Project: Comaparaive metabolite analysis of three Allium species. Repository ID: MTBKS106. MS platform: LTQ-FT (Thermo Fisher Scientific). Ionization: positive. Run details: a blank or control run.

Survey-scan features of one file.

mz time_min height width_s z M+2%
811.886 15.16 8.5e3 16 - -
613.164 15.16 8.4e3 18 - -
810.430 15.19 2.4e4 55 - -
272.011 15.19 1.4e4 18 - -
308.996 15.19 1.1e4 11 - -
376.045 15.19 7.8e3 25 - -
227.983 15.22 3.8e4 20 - -
195.088 15.22 3.0e4 35 - -
702.212 15.22 1.2e4 34 - -
266.228 15.22 6.2e3 15 - -
267.236 15.28 1.4e4 67 - -
250.991 15.28 1.4e4 63 - -
539.145 15.28 1.4e4 94 - -
279.159 15.28 1.2e4 55 - -
811.435 15.28 1.2e4 96 - -
812.417 15.31 1.7e4 25 - -
308.269 15.31 1.4e4 72 - -
378.029 15.31 8.2e3 20 - -
538.155 15.37 1.1e4 27 - -
241.074 15.40 2.7e4 16 - -
378.043 15.40 1.1e4 13 - -
380.023 15.40 7.4e3 16 - -
555.174 15.43 2.8e4 206 - -
308.002 15.43 1.5e4 20 - -
223.015 15.43 1.3e4 34 - -
357.061 15.46 1.3e4 42 - -
380.036 15.46 1.1e4 55 - -
306.994 15.46 9.8e3 135 - -
239.212 15.46 8.5e3 18 - -
610.303 15.49 8.3e3 23 - -
142.097 15.52 4.1e4 12 - -
427.041 15.52 3.2e4 32 - -
556.172 15.52 2.6e4 60 - -
460.033 15.52 1.9e4 21 - -
223.063 15.52 1.6e4 26 - -
208.082 15.52 1.5e4 14 - -
232.980 15.52 1.2e4 35 - -
432.020 15.55 2.0e4 25 - -
387.014 15.55 1.5e4 17 - -
308.995 15.55 1.5e4 19 - -
